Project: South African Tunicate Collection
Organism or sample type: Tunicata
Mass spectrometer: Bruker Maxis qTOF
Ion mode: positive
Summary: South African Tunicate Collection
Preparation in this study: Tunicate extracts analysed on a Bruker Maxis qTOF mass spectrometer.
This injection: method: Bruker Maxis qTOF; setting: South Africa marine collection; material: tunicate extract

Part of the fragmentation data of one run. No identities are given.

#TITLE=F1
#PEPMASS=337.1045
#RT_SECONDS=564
108.0858   4
140.0712   6
149.0284   6
239.8497   6
260.2076   6
293.1803   4
317.2716   4
319.2944   4
334.1621   4
335.1732   8
335.2207   38
335.3395   6
337.1035   100

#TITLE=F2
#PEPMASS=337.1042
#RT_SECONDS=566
96.0887   4
121.0999   7
149.0247   9
152.1209   5
179.1458   6
207.1370   6
223.1996   5
293.1688   18
297.2208   6
335.1789   4
335.2206   7
337.1042   100

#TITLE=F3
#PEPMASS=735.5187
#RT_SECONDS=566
66.9499   5
120.9664   4
165.9220   4
168.0747   7
175.0909   4
181.0487   5
184.0745   60
185.0701   4
186.0749   4
253.1532   5
271.0845   7
313.2663   3
337.1035   8
337.2751   3
338.1089   6
383.2123   5
385.2055   3
412.2546   4
418.2971   4
419.3003   9
559.5093   3
563.2819   5
575.8548   4
598.4892   3
731.5762   6
732.5623   8
733.5588   12
735.5207   100

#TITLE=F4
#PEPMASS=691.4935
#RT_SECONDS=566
130.1667   6
151.1004   6
163.1440   8
184.0731   14
240.1300   6
245.1219   5
247.0517   6
265.1131   6
335.1817   7
337.1001   6
338.1102   4
385.2553   6
414.2756   6
418.2888   10
419.3015   4
496.3104   4
499.3120   6
507.4518   5
547.4694   14
547.5020   5
548.4660   4
570.3969   4
604.3057   4
630.3907   4
688.3869   4
688.4570   5
689.4350   21
689.5239   12
691.4958   100

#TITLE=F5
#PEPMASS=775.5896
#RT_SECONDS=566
102.9873   5
133.1079   4
149.0222   5
168.0801   4
184.0739   100
185.0752   5
186.0772   4
205.0750   4
313.2667   4
329.0818   5
333.1726   6
335.2217   6
337.1059   5
339.2849   3
349.2459   5
435.2057   3
467.3168   4
489.0839   3
537.3362   3
591.5732   6
716.4335   3
740.5444   4
743.5698   4
759.6344   3
772.5900   5
773.4144   4
773.5798   3
775.5964   9

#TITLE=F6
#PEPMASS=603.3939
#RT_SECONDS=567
163.1531   9
184.0739   12
212.0639   13
216.0394   10
223.1444   15
229.1324   9
230.1622   10
246.1470   9
250.1408   11
256.1349   11
261.1139   12
270.1519   9
274.1369   12
292.1550   19
325.2081   14
334.1690   8
337.0966   12
345.9606   9
365.1301   11
370.1982   13
409.2756   13
430.2061   13
431.2500   9
437.3523   12
465.3295   10
484.3297   11
491.2754   16
492.2767   10
521.4039   14
543.3741   23
544.3815   11
547.3253   8
600.5245   8
601.3495   10
601.4415   8
603.3966   100

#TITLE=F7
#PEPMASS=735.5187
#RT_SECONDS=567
124.9992   9
149.0217   4
168.0792   5
181.0458   4
184.0740   100
185.0795   7
253.0671   4
273.0876   3
311.2627   4
337.1149   3
368.0954   5
383.1982   6
431.2885   5
460.3473   5
516.3147   7
563.4979   3
577.5090   4
601.9777   5
656.9255   5
703.4648   3
720.5361   7
721.5495   3
732.5514   9
733.3665   4
733.4776   5
733.5510   4
735.5220   68

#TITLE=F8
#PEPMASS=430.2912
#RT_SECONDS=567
129.0730   9
184.0741   12
194.1213   7
223.1960   5
233.1031   8
284.1514   5
318.1716   6
397.2996   6
415.3544   10
427.2327   5
427.3125   7
428.2981   5
428.3477   10
430.2903   100

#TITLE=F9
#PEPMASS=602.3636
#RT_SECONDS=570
150.1254   3
152.1076   4
168.0834   4
183.1312   4
184.0768   6
194.9701   4
221.0844   3
223.1413   6
228.1363   9
237.1136   3
239.0859   4
246.1490   14
247.1581   5
256.1312   3
274.1399   8
292.1549   9
313.2708   4
315.1241   3
326.1982   5
338.1099   5
363.1555   4
366.2264   5
370.1992   5
371.2071   3
415.1525   3
426.2562   4
430.2283   4
438.7799   4
482.3246   8
523.7297   4
540.8577   4
542.3434   8
543.3418   5
598.4988   5
599.4894   4
602.3630   100

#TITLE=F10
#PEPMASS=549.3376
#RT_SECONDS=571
133.0626   4
179.0672   8
184.0739   5
188.1032   7
189.1302   6
190.1195   4
207.0685   4
217.1292   8
218.1267   4
225.0778   4
226.0819   5
235.1336   15
243.0853   5
251.2448   4
255.2206   5
258.1538   8
265.0676   6
276.1627   7
288.2043   7
294.1840   7
304.1420   5
307.0810   4
312.2348   6
322.1906   6
336.1755   4
377.1921   21
378.1903   8
378.2265   6
381.2296   6
419.2005   5
437.2150   8
489.3214   7
546.3737   12
547.3431   5
547.3851   6
549.3381   100

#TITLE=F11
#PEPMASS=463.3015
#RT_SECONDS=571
210.1793   7
223.2037   5
257.1879   6
278.1180   7
325.2719   9
351.1907   5
376.2986   6
461.3635   8
463.3033   100

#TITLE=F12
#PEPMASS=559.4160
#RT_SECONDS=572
124.9993   4
177.1152   5
182.9806   5
184.0737   7
185.0742   5
299.0808   3
312.7200   5
325.2006   5
337.1016   3
339.2805   3
375.0984   5
520.2949   5
556.4634   6
557.4064   4
559.4177   100

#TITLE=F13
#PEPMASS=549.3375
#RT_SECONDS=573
134.1103   3
161.0601   4
179.0704   4
182.8273   3
184.0745   3
188.1387   5
189.0581   4
190.1224   5
201.0457   3
207.0648   5
217.1237   4
225.0840   5
226.0761   4
233.1336   3
235.1407   4
251.0946   3
258.1499   4
276.1616   5
285.0057   3
299.2266   3
304.1575   4
322.1637   5
322.1945   3
325.0932   3
351.1963   3
357.2111   3
377.1904   10
378.1990   3
378.2322   9
437.2253   4
487.2977   3
489.3165   6
490.3146   3
538.7833   3
546.3771   4
549.3382   100

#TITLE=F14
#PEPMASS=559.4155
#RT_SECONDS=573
157.0435   3
166.0721   2
221.1808   4
223.0619   3
224.0549   3
225.0622   3
293.1786   4
297.2467   3
307.2590   3
336.3114   4
357.2337   4
474.7662   4
477.2308   4
557.4262   3
559.4174   100

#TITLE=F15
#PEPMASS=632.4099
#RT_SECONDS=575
159.0772   11
170.1706   10
184.0790   18
189.0899   16
205.0868   27
233.0788   27
234.1472   14
251.0874   14
269.1044   23
291.0818   20
312.1151   11
318.1664   11
348.1836   11
403.2173   12
405.2722   12
441.2465   12
460.2705   25
461.2651   17
463.2306   43
464.2248   14
505.2308   13
515.3318   29
517.2866   11
520.2867   15
523.2520   12
525.2418   11
550.1802   11
570.3754   18
572.3972   12
575.3580   18
592.0500   11
593.4397   12
629.3586   12
629.4026   22
630.3884   20
632.4106   100

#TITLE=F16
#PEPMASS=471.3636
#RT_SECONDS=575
125.0068   8
227.1537   7
235.2791   8
245.1173   7
265.2517   5
273.2374   7
331.2660   15
455.3513   10
471.3649   100

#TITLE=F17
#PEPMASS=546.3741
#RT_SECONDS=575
118.0638   11
133.0630   17
134.0718   15
136.0518   11
156.1062   11
161.0581   25
171.1130   9
179.0691   43
180.0759   8
184.0749   15
188.1499   8
189.0553   8
192.0649   9
207.0683   32
225.0767   100
226.0775   28
235.1367   10
243.0839   14
265.0672   17
297.2549   11
344.1119   11
345.1403   9
355.2120   30
356.2178   8
377.0819   12
377.1929   26
378.2176   16
434.2531   13
437.2162   29
467.3343   13
468.3402   12
469.3504   14
489.3202   34
543.3903   9
544.3793   19
546.3768   45

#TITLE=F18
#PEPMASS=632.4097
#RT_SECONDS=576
165.0878   15
186.1334   12
189.0906   16
205.0846   14
207.1041   11
223.0959   20
233.0783   15
248.0872   11
251.0932   46
262.1486   11
269.1032   19
291.0864   19
308.1506   17
333.1662   15
346.1417   11
348.1431   22
377.1848   13
403.2090   33
408.1743   13
430.2953   20
441.2441   19
458.2507   15
460.2646   25
463.2295   61
464.2320   30
515.3406   29
516.3416   16
520.2895   14
523.2582   20
529.4021   11
553.3783   20
572.3939   24
575.3526   32
629.3988   14
630.3989   35
632.4127   100

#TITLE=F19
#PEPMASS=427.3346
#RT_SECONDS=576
132.1047   8
146.0881   7
148.1119   5
151.9742   11
161.1255   10
176.1122   6
182.0642   7
189.0480   7
215.1442   7
222.1113   9
238.1124   9
239.1717   6
251.1729   12
278.1758   5
287.2040   6
299.0623   6
389.3186   6
407.3252   7
409.3139   8
425.3346   9
427.3395   100

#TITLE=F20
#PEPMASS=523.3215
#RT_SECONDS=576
95.1011   7
107.0500   5
133.0661   15
135.0491   7
135.0778   7
151.0784   12
161.0585   8
163.0755   5
168.0797   8
179.0695   23
189.0479   11
190.1222   6
192.1434   5
197.0850   6
207.0670   17
218.1182   10
225.0759   100
226.0768   5
243.0851   13
264.1262   16
265.1292   7
268.1232   7
273.2177   5
279.1352   8
282.1280   13
287.2390   5
300.1455   9
313.2711   8
355.2100   15
409.3058   7
411.2018   5
429.3288   8
467.3141   5
485.2908   5
521.3156   22
523.3260   46

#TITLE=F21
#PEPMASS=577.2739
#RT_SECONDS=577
104.1069   8
137.1373   5
157.1043   6
165.0981   5
173.0666   4
184.0707   8
203.0690   4
223.1443   6
228.1407   4
245.0869   4
246.1534   8
279.1968   5
283.8250   5
292.1529   9
301.1375   4
339.2243   8
349.2152   4
353.2096   4
355.1838   4
359.3680   5
366.2273   4
367.2236   6
373.1989   5
381.2786   4
447.1442   7
448.3094   5
461.3323   4
464.3023   6
521.2084   5
521.3867   14
523.1948   4
574.3582   5
575.2911   5
575.3419   7
575.4069   6
577.2761   100

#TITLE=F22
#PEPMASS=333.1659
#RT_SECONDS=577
121.1016   6
135.1133   6
149.0588   10
221.1056   6
290.7117   7
292.2273   6
303.2317   6
313.2440   12
317.2819   5
331.1052   10
331.2585   15
333.1659   100

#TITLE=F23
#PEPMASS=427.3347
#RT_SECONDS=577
137.1337   4
151.1468   7
177.1156   4
184.0729   4
192.0975   4
235.1328   5
266.1892   5
318.1629   7
323.2298   4
425.2271   4
425.3357   4
427.3383   100

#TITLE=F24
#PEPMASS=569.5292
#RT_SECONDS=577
99.0639   6
113.0776   20
121.1042   8
149.0245   6
159.0786   5
162.0761   10
171.1129   5
184.0710   5
189.1279   6
190.1572   7
204.0742   9
235.1382   7
259.1719   5
261.1087   5
295.2877   13
317.2530   8
318.2623   5
331.3042   7
337.2150   8
351.0919   7
378.2253   4
417.2668   7
431.1441   7
438.7592   7
481.2189   10
503.3223   6
551.5140   10
552.5212   5
567.3786   8
569.5305   100

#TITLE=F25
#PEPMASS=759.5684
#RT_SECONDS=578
109.0998   7
125.0016   4
184.0734   100
185.0764   9
213.0520   5
265.2601   3
333.1657   11
337.1073   4
338.2800   5
344.2545   4
365.2956   3
366.1401   4
371.2209   3
387.2234   4
413.2538   5
414.2672   4
417.2221   5
431.2906   3
451.3119   6
463.2992   9
464.3145   3
536.3199   3
536.4346   4
544.4838   5
577.5156   13
578.4844   4
579.8896   5
589.2855   6
647.4523   17
648.4419   4
699.4333   5
757.4576   11
757.5647   3
757.6216   10
759.5737   50

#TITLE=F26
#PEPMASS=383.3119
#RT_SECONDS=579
168.0989   6
184.0812   9
211.2156   7
224.9978   6
347.2952   5
364.3028   8
367.3250   7
381.1335   7
381.3117   22
383.3142   100

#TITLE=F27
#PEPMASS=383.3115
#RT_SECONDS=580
111.1191   7
145.1031   9
184.0746   4
229.0917   4
251.1627   5
253.2043   6
267.2285   7
270.2181   6
271.2357   6
275.2002   7
283.0549   6
327.0728   6
338.3471   6
345.2255   5
349.2882   5
363.3074   9
364.3188   5
365.3132   5
381.2086   5
381.3109   16
383.3138   100

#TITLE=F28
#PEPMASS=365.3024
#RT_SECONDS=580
95.0837   7
107.0921   6
117.0783   8
124.9980   8
142.0742   9
150.1373   6
157.1069   12
159.1167   11
184.0750   15
185.0726   6
214.8701   7
264.9706   7
347.2581   5
349.3181   8
351.2903   9
363.1599   10
363.2320   6
363.3031   36
363.3498   7
365.3012   100

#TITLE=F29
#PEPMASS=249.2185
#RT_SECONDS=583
95.0954   95
107.0851   94
111.0835   69
123.0424   98
125.1004   71
137.0959   65
180.7974   97
193.1950   76
247.1230   100
247.1725   65
247.1970   92
247.2416   86

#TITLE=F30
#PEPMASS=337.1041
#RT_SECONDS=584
147.1178   4
154.1152   4
227.1959   4
277.2531   6
279.2324   3
293.1663   6
319.2728   3
320.3006   4
321.3119   5
335.1414   3
335.1759   8
335.2239   3
335.2914   3
337.1054   100

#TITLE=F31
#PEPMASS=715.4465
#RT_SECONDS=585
124.9963   6
142.0869   7
160.1150   10
178.1301   7
179.0740   7
184.0742   100
185.0782   9
206.1565   6
214.1538   6
219.1359   7
253.1629   7
295.1195   8
325.2696   13
337.1021   10
349.1821   14
421.2579   7
447.7854   6
462.3021   8
486.2794   9
500.2975   6
525.2971   7
529.4402   16
534.4443   12
546.3342   8
552.4552   8
575.3732   8
577.5236   9
598.4133   9
655.4117   7
656.4312   7
658.4246   19
659.4399   7
678.4495   6
713.4667   9
713.5559   30
715.4487   28

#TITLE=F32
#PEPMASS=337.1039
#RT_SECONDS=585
209.1973   6
224.1241   6
249.1507   5
293.1740   4
335.1841   14
335.2205   8
335.2927   8
337.1050   100

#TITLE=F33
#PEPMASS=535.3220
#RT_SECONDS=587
111.1221   13
139.0761   13
140.0812   10
163.1125   10
164.1184   11
165.0531   8
167.0719   9
169.0855   8
174.1239   9
191.1063   9
196.1774   11
213.0752   8
236.1273   15
237.0745   8
276.1204   15
282.2763   21
294.1323   24
295.1447   10
299.3012   7
301.1262   9
335.1782   12
337.0988   10
484.7504   12
519.4338   8
532.3524   8
533.3447   13
533.3784   22
535.3246   100

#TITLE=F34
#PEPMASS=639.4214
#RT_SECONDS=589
149.0636   8
163.1086   7
171.0155   6
184.0730   13
203.0744   6
203.1448   5
205.1295   6
219.1747   100
220.1756   24
228.1427   7
235.0860   8
249.1150   15
266.1453   7
274.1488   25
284.2898   6
303.1371   21
304.1461   14
313.2685   6
320.1561   7
338.1587   13
365.1938   8
391.2996   6
424.2721   7
450.2817   11
451.2655   12
472.2689   8
532.2848   10
576.3547   6
577.3823   6
584.3860   13
605.4023   8
636.4050   24
637.3283   9
637.4031   13
639.4244   86

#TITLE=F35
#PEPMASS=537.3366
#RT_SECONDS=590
121.0645   7
137.0604   9
139.0778   8
149.0574   12
149.0942   16
150.0909   8
151.0440   9
167.0724   12
174.1331   8
184.0698   8
191.1088   8
193.0598   8
195.0660   18
204.1365   16
208.1326   10
211.0587   7
213.0786   17
236.1267   14
237.1284   7
250.1490   6
254.1410   7
276.1257   18
277.1277   8
282.2759   33
283.2801   18
294.1324   13
296.1551   6
297.1554   8
297.1931   9
408.2669   6
423.1932   6
426.2846   7
477.3265   8
478.3271   6
535.3182   40
537.3398   100

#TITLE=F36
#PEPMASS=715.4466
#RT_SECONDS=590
110.1013   8
184.0749   100
233.1455   7
260.1681   11
273.1880   7
277.1484   9
295.1225   9
305.1657   10
313.2666   6
328.1572   8
349.1767   16
353.3160   10
360.1360   11
366.2584   8
385.3075   7
388.2488   7
447.2781   7
462.3121   10
465.2931   8
466.2864   7
484.2583   6
499.3168   7
529.4315   7
532.4329   7
546.3027   9
573.8374   8
577.5233   11
585.3175   7
655.4259   13
658.4125   6
659.4304   8
712.4467   12
713.3875   7
713.4592   22
713.5555   37
715.4469   67

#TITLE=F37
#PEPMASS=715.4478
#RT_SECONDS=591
125.0019   9
184.0742   100
185.0816   11
186.0795   8
261.1256   8
303.1668   8
308.2935   8
316.1580   8
325.2713   11
334.1596   10
345.2295   8
349.1738   10
360.3260   8
365.1990   11
366.1985   8
413.1654   12
461.3018   11
484.2901   9
486.3594   10
499.3109   10
529.4429   13
530.4317   9
531.4301   10
538.3673   8
541.3217   8
543.3026   8
575.5045   11
595.3974   10
598.4208   9
655.4294   15
656.4259   10
711.4421   9
712.4580   10
713.4672   34
713.5561   17
715.4483   55

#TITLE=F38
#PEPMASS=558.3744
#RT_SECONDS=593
162.0762   11
184.0723   6
203.0665   5
223.9638   8
232.1313   6
265.2563   6
302.1681   7
316.1199   6
334.1315   8
335.1284   6
390.2635   11
428.2367   6
446.2498   22
447.2588   11
448.2659   8
556.2942   8
556.4877   6
558.3768   100

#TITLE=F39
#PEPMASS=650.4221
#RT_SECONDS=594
182.0826   5
184.0705   12
193.1481   5
196.0965   8
237.1223   7
261.1143   6
271.2227   7
284.1533   11
285.1429   6
312.2171   13
326.1587   11
326.2342   9
332.1809   8
337.1046   33
337.2274   7
338.1182   5
338.2700   9
344.1698   14
345.1720   7
346.1676   6
364.1667   6
385.2368   10
397.2686   7
438.2899   10
456.2965   20
457.3075   6
478.2712   15
550.4771   5
568.4040   10
568.4353   11
569.4264   5
590.3942   13
647.4440   8
648.3720   8
648.4600   10
650.4218   100

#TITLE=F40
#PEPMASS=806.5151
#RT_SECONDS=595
81.0825   4
137.0592   6
155.0719   4
168.0862   4
184.0742   100
185.0773   5
277.1805   7
314.1832   4
321.1427   5
324.1577   4
337.1046   4
361.1838   4
378.1912   4
421.1924   4
489.3206   4
495.3506   5
515.2806   5
523.2640   4
546.7619   4
604.4978   5
621.5125   5
622.5056   8
628.4464   5
645.0117   4
684.4486   4
744.4608   3
746.4586   5
788.5028   12
789.4881   3
789.5260   5
802.4777   3
802.5856   4
803.4933   6
804.4816   18
804.5495   22
806.5150   15
